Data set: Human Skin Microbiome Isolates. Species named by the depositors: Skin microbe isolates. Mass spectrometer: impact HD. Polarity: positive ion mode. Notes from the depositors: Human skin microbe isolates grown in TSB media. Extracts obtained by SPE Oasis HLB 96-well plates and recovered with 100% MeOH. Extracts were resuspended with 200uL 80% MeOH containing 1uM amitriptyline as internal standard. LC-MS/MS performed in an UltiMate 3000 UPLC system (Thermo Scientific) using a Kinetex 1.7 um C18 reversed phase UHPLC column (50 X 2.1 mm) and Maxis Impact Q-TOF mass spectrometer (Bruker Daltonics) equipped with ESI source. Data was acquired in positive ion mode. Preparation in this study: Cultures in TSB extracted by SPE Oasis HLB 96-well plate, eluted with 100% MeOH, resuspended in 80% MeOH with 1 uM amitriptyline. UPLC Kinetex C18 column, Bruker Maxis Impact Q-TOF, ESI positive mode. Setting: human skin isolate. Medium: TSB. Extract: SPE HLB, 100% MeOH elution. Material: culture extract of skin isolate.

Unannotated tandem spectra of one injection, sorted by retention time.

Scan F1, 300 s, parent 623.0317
269.922 <43> | 287.935 <43> | 289.930 <58> | 290.913 <44> | 291.925 <41> | 331.943 <113> | 333.939 <46> | 351.950 <80> | 353.946 <43> | 373.956 <47> | 393.963 <230> | 395.959 <49> | 413.970 <132> | 415.966 <138> | 455.982 <190> | 457.978 <60> | 475.989 <233> | 477.984 <365> | 478.982 <38> | 540.003 <999> | 541.006 <97> | 558.014 <338> | 559.015 <39> | 623.031 <907>

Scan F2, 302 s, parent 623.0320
125.964 <41> | 269.923 <49> | 287.934 <47> | 289.930 <79> | 290.915 <40> | 291.925 <43> | 311.936 <37> | 329.947 <49> | 331.943 <135> | 333.940 <38> | 351.951 <87> | 353.947 <49> | 373.956 <53> | 393.963 <260> | 395.959 <50> | 411.974 <39> | 413.970 <159> | 415.965 <144> | 455.983 <211> | 457.979 <71> | 475.990 <249> | 477.985 <391> | 478.985 <40> | 540.004 <999> | 541.007 <96> | 558.014 <328> | 623.031 <816>

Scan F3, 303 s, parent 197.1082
70.029 <424> | 72.046 <71> | 72.902 <62> | 95.052 <54> | 98.029 <580> | 98.944 <125> | 100.044 <153> | 124.084 <392> | 141.111 <199> | 148.988 <59> | 153.042 <206> | 154.049 <999> | 169.111 <283> | 180.078 <80> | 197.108 <479>

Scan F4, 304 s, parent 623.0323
125.964 <34> | 269.922 <48> | 274.919 <35> | 287.934 <52> | 289.930 <79> | 290.915 <41> | 291.926 <42> | 311.935 <36> | 329.948 <36> | 331.943 <138> | 333.940 <35> | 349.954 <34> | 351.950 <90> | 352.937 <42> | 353.945 <48> | 373.956 <50> | 391.968 <36> | 393.963 <227> | 395.959 <44> | 413.970 <140> | 415.966 <134> | 455.983 <206> | 457.978 <76> | 475.989 <228> | 477.985 <389> | 478.979 <46> | 540.004 <999> | 541.006 <98> | 558.014 <316> | 623.031 <776>

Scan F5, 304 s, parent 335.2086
70.028 <97> | 81.036 <40> | 84.047 <74> | 95.016 <42> | 105.042 <53> | 110.040 <81> | 119.019 <44> | 119.057 <43> | 120.052 <68> | 121.072 <39> | 123.016 <66> | 130.036 <44> | 132.988 <39> | 135.093 <52> | 136.048 <180> | 167.000 <43> | 188.122 <51> | 317.196 <49> | 333.156 <325> | 335.207 <999>

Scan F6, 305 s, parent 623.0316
125.964 <38> | 245.921 <37> | 269.922 <56> | 274.918 <42> | 287.933 <52> | 289.931 <78> | 290.915 <49> | 291.926 <47> | 311.937 <39> | 329.947 <51> | 331.943 <133> | 333.938 <42> | 351.950 <100> | 353.947 <35> | 373.956 <49> | 391.966 <35> | 393.962 <241> | 395.957 <40> | 413.970 <163> | 415.966 <144> | 455.983 <192> | 457.979 <60> | 475.989 <245> | 477.985 <404> | 478.983 <36> | 540.004 <999> | 541.006 <93> | 558.015 <326> | 623.032 <822>

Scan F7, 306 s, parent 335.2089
84.048 <50> | 103.025 <53> | 120.052 <74> | 123.014 <49> | 130.976 <49> | 131.063 <49> | 136.048 <137> | 161.073 <50> | 165.033 <56> | 291.192 <44> | 317.202 <93> | 333.155 <293> | 333.191 <92> | 335.209 <999>

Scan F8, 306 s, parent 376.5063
70.029 <238> | 84.047 <650> | 103.024 <181> | 110.041 <284> | 116.043 <282> | 120.052 <999> | 129.076 <652> | 130.976 <201> | 136.050 <501> | 137.070 <158> | 143.056 <181> | 145.074 <213> | 147.060 <136> | 148.986 <156> | 155.054 <138> | 155.081 <154> | 156.055 <203> | 175.097 <207> | 181.111 <156> | 183.129 <272> | 185.101 <152> | 215.108 <140> | 223.031 <305> | 226.135 <378> | 240.121 <309> | 244.104 <227> | 244.147 <209> | 245.160 <144> | 263.121 <189> | 266.125 <146> | 270.172 <272> | 279.115 <221> | 287.119 <160> | 292.152 <664> | 333.152 <148> | 361.189 <162>

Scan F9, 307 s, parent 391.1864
105.039 <19> | 110.041 <27> | 129.074 <19> | 133.075 <24> | 138.994 <22> | 147.052 <26> | 152.976 <21> | 154.992 <48> | 155.059 <18> | 165.067 <22> | 167.028 <28> | 170.988 <27> | 181.047 <38> | 195.028 <38> | 195.063 <35> | 196.036 <21> | 197.107 <24> | 210.047 <21> | 211.059 <336> | 212.063 <59> | 213.054 <31> | 227.056 <81> | 279.053 <21> | 303.092 <50> | 318.115 <118> | 319.122 <20> | 335.121 <212> | 336.126 <40> | 359.159 <480> | 360.161 <170> | 361.156 <45> | 374.182 <999> | 375.185 <280> | 376.184 <86> | 389.213 <90> | 391.186 <980>

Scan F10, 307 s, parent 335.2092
70.027 <50> | 91.022 <38> | 95.029 <39> | 110.043 <114> | 120.052 <74> | 129.074 <65> | 130.081 <42> | 136.049 <44> | 147.088 <53> | 148.986 <42> | 152.048 <42> | 205.020 <43> | 220.109 <48> | 317.197 <65> | 333.155 <97> | 333.187 <100> | 335.208 <999>

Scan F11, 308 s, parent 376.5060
70.030 <285> | 84.010 <149> | 84.049 <252> | 86.064 <340> | 99.014 <175> | 102.062 <145> | 103.022 <173> | 110.040 <366> | 116.043 <291> | 119.056 <136> | 120.052 <927> | 129.074 <999> | 130.976 <223> | 132.054 <178> | 136.049 <381> | 145.075 <158> | 147.089 <136> | 148.988 <298> | 156.050 <173> | 157.075 <173> | 166.997 <169> | 195.083 <142> | 211.125 <173> | 217.112 <145> | 223.034 <237> | 223.115 <175> | 225.110 <153> | 226.137 <241> | 240.124 <221> | 241.105 <169> | 263.130 <200> | 292.152 <206> | 295.047 <162> | 301.171 <184> | 318.231 <162> | 361.241 <140>

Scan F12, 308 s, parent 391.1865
84.049 <26> | 110.042 <19> | 120.055 <17> | 126.993 <21> | 147.055 <31> | 152.975 <35> | 153.013 <27> | 154.992 <80> | 165.067 <27> | 167.029 <26> | 170.991 <31> | 176.059 <23> | 179.030 <29> | 181.046 <34> | 194.055 <21> | 195.025 <30> | 195.064 <49> | 196.028 <23> | 211.059 <302> | 212.063 <58> | 213.057 <23> | 227.055 <55> | 303.092 <47> | 318.118 <116> | 319.120 <25> | 320.116 <22> | 335.121 <237> | 336.123 <54> | 359.158 <563> | 360.162 <166> | 361.158 <31> | 374.183 <999> | 375.184 <270> | 376.186 <77> | 389.212 <39> | 391.186 <991>

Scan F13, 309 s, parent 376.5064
70.028 <509> | 84.047 <339> | 86.063 <643> | 104.021 <170> | 105.039 <134> | 109.070 <176> | 110.042 <606> | 116.042 <440> | 120.052 <999> | 129.075 <693> | 130.974 <490> | 136.049 <256> | 147.090 <230> | 148.985 <428> | 155.061 <147> | 159.095 <172> | 167.058 <258> | 181.077 <147> | 181.117 <209> | 195.091 <157> | 197.113 <149> | 211.124 <153> | 223.032 <316> | 226.137 <503> | 227.140 <135> | 231.105 <149> | 234.103 <137> | 258.129 <128> | 263.122 <135> | 279.118 <143> | 292.156 <147> | 301.175 <143> | 302.142 <128> | 361.222 <159>

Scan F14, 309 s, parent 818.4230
70.029 <31> | 86.065 <26> | 110.042 <14> | 115.060 <21> | 120.051 <27> | 129.075 <30> | 136.050 <21> | 143.093 <19> | 155.055 <30> | 171.052 <17> | 186.104 <15> | 189.070 <12> | 199.054 <14> | 201.103 <12> | 209.073 <12> | 211.128 <11> | 213.101 <12> | 215.123 <13> | 226.101 <21> | 244.112 <15> | 263.123 <23> | 268.115 <13> | 297.138 <12> | 337.179 <12> | 341.171 <13> | 351.190 <24> | 360.183 <13> | 364.194 <14> | 459.181 <22> | 477.202 <16> | 478.265 <26> | 554.290 <14> | 641.319 <13> | 676.298 <21> | 816.430 <88> | 818.426 <999>

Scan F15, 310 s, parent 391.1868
70.029 <30> | 84.049 <33> | 86.063 <21> | 102.060 <32> | 110.042 <42> | 129.075 <24> | 147.056 <32> | 154.992 <91> | 165.069 <22> | 170.987 <37> | 176.058 <23> | 179.031 <44> | 181.048 <32> | 191.033 <32> | 195.025 <50> | 195.064 <49> | 197.108 <22> | 209.045 <35> | 210.048 <23> | 211.060 <339> | 212.062 <69> | 227.054 <90> | 303.091 <43> | 318.115 <171> | 319.118 <65> | 331.121 <22> | 335.124 <209> | 336.123 <59> | 359.158 <574> | 360.163 <118> | 361.162 <35> | 374.183 <999> | 375.186 <279> | 376.188 <67> | 389.213 <62> | 391.187 <957>

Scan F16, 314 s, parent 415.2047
91.022 <57> | 104.031 <20> | 107.055 <89> | 108.059 <17> | 117.040 <21> | 119.057 <999> | 120.061 <117> | 133.038 <27> | 135.054 <112> | 136.056 <16>

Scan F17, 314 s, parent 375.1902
126.994 <26> | 138.996 <14> | 149.071 <15> | 153.012 <14> | 154.992 <51> | 179.031 <70> | 194.056 <22> | 195.063 <39> | 197.045 <10> | 211.059 <195> | 212.064 <31> | 287.096 <32> | 302.121 <65> | 303.125 <15> | 315.129 <23> | 319.125 <110> | 320.128 <33> | 343.162 <589> | 344.166 <159> | 345.162 <36> | 358.187 <993> | 359.190 <275> | 360.188 <61> | 375.190 <999>

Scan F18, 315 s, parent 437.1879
70.030 <13> | 84.048 <6> | 86.063 <5> | 110.041 <13> | 120.053 <15> | 129.074 <23> | 130.036 <5> | 130.974 <6> | 149.107 <7> | 155.064 <5> | 183.129 <26> | 203.158 <8> | 211.123 <13> | 229.138 <26> | 303.108 <29> | 326.195 <19> | 358.187 <8> | 375.188 <20> | 376.195 <6> | 389.207 <7> | 397.173 <255> | 398.176 <55> | 399.182 <8> | 415.181 <46> | 416.188 <10> | 421.183 <5> | 435.265 <22> | 437.187 <999>

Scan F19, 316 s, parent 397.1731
70.029 <51> | 84.047 <34> | 86.065 <63> | 95.020 <29> | 105.037 <44> | 110.041 <54> | 120.050 <47> | 121.035 <52> | 130.976 <36> | 133.069 <35> | 136.048 <66> | 160.993 <33> | 213.035 <56> | 241.115 <36> | 256.113 <30> | 343.163 <48> | 358.190 <40> | 375.191 <52> | 395.228 <41> | 397.171 <999>

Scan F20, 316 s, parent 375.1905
126.994 <25> | 138.995 <27> | 149.071 <17> | 150.996 <15> | 153.013 <13> | 154.992 <54> | 162.080 <10> | 179.031 <99> | 180.035 <14> | 194.055 <20> | 195.064 <52> | 211.060 <194> | 212.063 <32> | 213.056 <11> | 287.096 <38> | 302.121 <75> | 303.125 <18> | 315.130 <25> | 319.124 <115> | 320.129 <24> | 343.163 <719> | 344.166 <201> | 345.164 <41> | 358.187 <999> | 359.190 <304> | 360.187 <68> | 375.190 <901>

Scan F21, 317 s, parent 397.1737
70.031 <117> | 71.033 <42> | 93.038 <33> | 110.042 <73> | 112.057 <38> | 120.051 <52> | 133.074 <35> | 148.988 <31> | 213.033 <57> | 253.148 <29> | 350.203 <33> | 358.186 <29> | 375.197 <40> | 376.194 <37> | 395.139 <47> | 397.173 <999>

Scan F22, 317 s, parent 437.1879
70.029 <30> | 83.051 <10> | 102.025 <18> | 110.040 <30> | 115.056 <15> | 119.057 <14> | 120.052 <19> | 127.062 <11> | 129.076 <32> | 136.049 <21> | 166.063 <11> | 169.109 <23> | 181.079 <12> | 183.127 <46> | 201.147 <18> | 211.060 <14> | 211.124 <34> | 229.137 <54> | 303.107 <33> | 326.198 <34> | 343.163 <18> | 358.188 <12> | 359.194 <13> | 368.198 <11> | 375.191 <43> | 391.145 <11> | 397.173 <655> | 398.176 <151> | 399.173 <39> | 415.184 <147> | 416.182 <40> | 417.173 <12> | 421.184 <21> | 434.275 <10> | 435.264 <53> | 437.187 <999>

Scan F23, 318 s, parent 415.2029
84.993 <15> | 91.022 <79> | 103.024 <11> | 104.030 <13> | 105.039 <16> | 107.056 <99> | 108.063 <19> | 110.042 <16> | 115.025 <14> | 117.041 <17> | 119.057 <999> | 120.059 <147> | 121.067 <11> | 129.076 <24> | 133.038 <62> | 135.053 <105> | 136.056 <29> | 268.115 <18> | 375.193 <16> | 376.194 <13>

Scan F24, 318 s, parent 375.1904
126.994 <26> | 138.995 <28> | 147.054 <12> | 149.071 <15> | 150.996 <14> | 153.012 <15> | 154.992 <52> | 162.080 <14> | 179.031 <110> | 180.035 <15> | 194.055 <24> | 195.063 <61> | 197.044 <10> | 211.060 <191> | 212.064 <33> | 287.097 <38> | 302.121 <81> | 303.123 <16> | 315.129 <29> | 319.125 <108> | 320.128 <28> | 343.163 <766> | 344.166 <202> | 345.162 <46> | 358.187 <999> | 359.190 <288> | 360.187 <62> | 375.190 <861>

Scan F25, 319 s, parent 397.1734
86.063 <71> | 95.053 <71> | 109.070 <95> | 110.042 <84> | 112.056 <57> | 120.054 <58> | 125.070 <55> | 130.974 <129> | 148.986 <75> | 211.126 <53> | 395.244 <54> | 397.173 <999>

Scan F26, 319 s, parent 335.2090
70.030 <64> | 110.041 <112> | 120.055 <72> | 176.123 <66> | 177.068 <89> | 201.026 <50> | 333.193 <75> | 335.208 <999>

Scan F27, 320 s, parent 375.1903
126.994 <25> | 138.995 <34> | 147.055 <11> | 149.070 <13> | 150.995 <13> | 153.014 <15> | 154.992 <40> | 162.080 <16> | 163.088 <12> | 179.031 <115> | 180.035 <21> | 193.048 <10> | 194.054 <28> | 195.064 <55> | 196.066 <13> | 197.044 <10> | 211.060 <194> | 212.064 <29> | 213.055 <11> | 287.096 <44> | 302.122 <73> | 303.126 <20> | 315.129 <29> | 319.124 <119> | 320.128 <22> | 343.162 <754> | 344.166 <203> | 345.161 <46> | 358.187 <999> | 359.190 <294> | 360.188 <68> | 375.190 <848>

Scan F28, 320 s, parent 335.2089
70.029 <42> | 84.046 <58> | 110.043 <36> | 177.066 <42> | 333.194 <88> | 335.208 <999>

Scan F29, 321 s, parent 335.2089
81.035 <45> | 107.058 <52> | 110.040 <94> | 120.050 <58> | 122.043 <45> | 130.035 <49> | 148.988 <72> | 177.068 <83> | 333.186 <125> | 335.207 <999>

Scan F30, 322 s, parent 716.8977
86.063 <536> | 120.053 <139> | 127.059 <112> | 129.074 <443> | 143.091 <101> | 148.014 <103> | 171.052 <109> | 176.016 <999> | 189.068 <286> | 194.983 <409> | 201.104 <338> | 219.061 <164> | 226.099 <150> | 229.099 <292> | 231.064 <200> | 244.111 <131> | 247.059 <965> | 248.059 <114> | 258.092 <253> | 284.145 <330> | 285.146 <101> | 286.126 <236> | 290.110 <115> | 300.143 <117> | 302.103 <171> | 318.098 <399> | 319.104 <107> | 339.238 <110> | 341.173 <156> | 399.221 <128> | 415.120 <154> | 433.128 <284> | 523.470 <120> | 528.217 <136> | 641.300 <150> | 686.375 <109>

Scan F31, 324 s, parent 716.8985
86.063 <305> | 120.054 <105> | 129.075 <199> | 143.056 <132> | 148.017 <88> | 159.067 <118> | 169.109 <102> | 173.107 <118> | 176.015 <750> | 189.068 <111> | 194.983 <477> | 199.164 <124> | 201.102 <360> | 202.107 <132> | 219.062 <346> | 226.102 <193> | 229.100 <327> | 230.102 <114> | 231.065 <236> | 243.129 <175> | 244.115 <119> | 247.058 <999> | 248.059 <146> | 258.095 <212> | 272.156 <104> | 284.148 <259> | 286.128 <195> | 300.143 <114> | 318.101 <299> | 351.119 <111> | 369.133 <130> | 415.119 <126> | 433.133 <357> | 482.225 <100> | 523.473 <121> | 546.217 <102>

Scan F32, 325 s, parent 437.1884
70.028 <219> | 84.010 <91> | 84.048 <61> | 86.063 <134> | 110.041 <189> | 111.048 <45> | 115.058 <61> | 116.042 <83> | 120.053 <281> | 129.075 <191> | 136.050 <59> | 141.040 <40> | 147.054 <107> | 183.127 <413> | 185.072 <45> | 195.090 <51> | 209.113 <55> | 210.141 <44> | 211.129 <155> | 212.130 <55> | 217.111 <50> | 229.137 <317> | 230.137 <56> | 261.081 <52> | 264.127 <44> | 303.110 <173> | 322.264 <40> | 326.198 <142> | 372.192 <56> | 435.265 <271> | 437.188 <999>

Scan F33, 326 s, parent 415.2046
70.030 <51> | 91.023 <89> | 103.022 <52> | 107.055 <96> | 110.042 <41> | 117.042 <47> | 119.057 <999> | 120.060 <138> | 129.074 <37> | 135.051 <93> | 136.054 <41> | 136.905 <38> | 143.092 <38> | 147.090 <44> | 154.917 <53> | 155.057 <40> | 167.082 <34> | 228.964 <41> | 249.118 <29> | 251.133 <35> | 297.235 <28> | 413.226 <35>

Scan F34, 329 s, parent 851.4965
70.030 <82> | 72.045 <61> | 86.063 <169> | 169.111 <410> | 183.128 <233> | 189.066 <91> | 197.108 <119> | 211.124 <113> | 231.154 <266> | 244.114 <59> | 254.132 <53> | 263.126 <55> | 324.215 <168> | 338.125 <271> | 339.126 <63> | 360.181 <113> | 369.206 <57> | 409.200 <300> | 437.194 <999> | 438.201 <207> | 439.195 <54> | 441.301 <153> | 442.306 <101> | 496.308 <89> | 517.812 <78> | 523.291 <61> | 523.474 <53> | 550.282 <100> | 551.286 <52> | 551.500 <55> | 607.308 <184> | 630.832 <58> | 723.414 <56> | 847.913 <52> | 848.420 <100> | 849.485 <63>

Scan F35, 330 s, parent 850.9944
84.047 <73> | 86.065 <144> | 169.111 <423> | 170.116 <85> | 171.054 <98> | 183.127 <204> | 197.109 <117> | 211.126 <275> | 212.126 <80> | 231.153 <582> | 232.157 <163> | 325.225 <69> | 338.123 <211> | 340.135 <75> | 341.173 <249> | 360.185 <120> | 409.202 <209> | 410.203 <70> | 437.191 <999> | 438.193 <152> | 441.302 <248> | 461.268 <81> | 517.816 <97> | 522.282 <84> | 523.474 <68> | 550.281 <215> | 551.285 <146> | 607.305 <127> | 630.838 <79> | 680.376 <120> | 712.397 <76> | 792.454 <85> | 824.488 <82> | 847.468 <209> | 847.889 <70> | 848.476 <82>

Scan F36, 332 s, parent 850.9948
70.028 <83> | 86.063 <114> | 169.110 <417> | 183.127 <195> | 189.066 <104> | 197.110 <84> | 211.125 <217> | 231.151 <484> | 244.112 <65> | 302.138 <73> | 324.217 <125> | 338.119 <290> | 339.136 <85> | 341.169 <181> | 360.182 <172> | 391.190 <70> | 409.201 <461> | 410.204 <66> | 437.195 <642> | 438.203 <132> | 441.302 <276> | 461.270 <66> | 496.308 <81> | 522.285 <67> | 523.471 <67> | 550.279 <192> | 551.286 <67> | 551.509 <95> | 607.307 <157> | 615.865 <89> | 617.339 <63> | 630.846 <73> | 847.459 <999> | 848.406 <115> | 848.470 <290> | 849.463 <100>

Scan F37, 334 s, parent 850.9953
70.030 <34> | 86.063 <34> | 120.052 <23> | 169.110 <119> | 183.126 <55> | 197.107 <38> | 211.125 <88> | 231.154 <113> | 232.156 <30> | 324.215 <27> | 327.243 <19> | 338.125 <74> | 339.126 <40> | 341.173 <32> | 360.181 <40> | 409.208 <114> | 410.205 <26> | 437.197 <240> | 438.197 <105> | 441.302 <95> | 442.306 <43> | 474.202 <23> | 518.303 <19> | 522.284 <29> | 523.470 <31> | 550.281 <64> | 551.287 <32> | 551.497 <44> | 607.296 <19> | 616.852 <23> | 711.395 <24> | 846.463 <40> | 847.460 <999> | 848.397 <25> | 848.462 <311> | 849.461 <124>

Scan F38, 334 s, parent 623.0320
125.964 <44> | 245.921 <36> | 269.924 <57> | 287.933 <47> | 289.930 <80> | 290.914 <51> | 291.925 <41> | 311.936 <41> | 329.948 <46> | 331.944 <123> | 333.938 <40> | 351.950 <90> | 353.946 <54> | 373.956 <44> | 391.967 <34> | 393.963 <239> | 395.960 <45> | 413.970 <149> | 415.966 <141> | 455.982 <203> | 457.979 <66> | 475.989 <242> | 477.985 <400> | 478.984 <41> | 540.004 <999> | 541.005 <95> | 558.015 <336> | 623.031 <829>

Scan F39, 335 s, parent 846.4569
70.030 <19> | 86.063 <28> | 127.059 <11> | 169.110 <54> | 171.091 <11> | 183.126 <46> | 189.069 <10> | 191.098 <9> | 197.109 <10> | 231.153 <31> | 263.126 <14> | 321.041 <11> | 324.230 <11> | 337.193 <9> | 338.124 <43> | 392.206 <9> | 409.201 <33> | 437.199 <72> | 438.192 <20> | 441.304 <29> | 461.270 <10> | 474.206 <10> | 496.801 <13> | 505.235 <29> | 506.230 <12> | 522.294 <14> | 523.464 <11> | 547.233 <10> | 550.285 <26> | 551.503 <14> | 559.325 <10> | 683.401 <15> | 704.344 <17> | 705.352 <18> | 844.461 <63> | 846.457 <999>

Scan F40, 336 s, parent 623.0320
125.964 <41> | 269.922 <39> | 287.934 <43> | 289.929 <77> | 290.914 <46> | 291.926 <42> | 309.939 <37> | 311.935 <39> | 329.947 <44> | 331.944 <136> | 333.938 <42> | 351.950 <103> | 353.945 <52> | 373.956 <45> | 393.963 <228> | 395.960 <44> | 411.973 <35> | 413.970 <146> | 415.966 <145> | 455.982 <181> | 457.978 <66> | 475.989 <236> | 477.985 <382> | 478.984 <39> | 540.003 <999> | 541.006 <98> | 558.016 <321> | 623.032 <762>
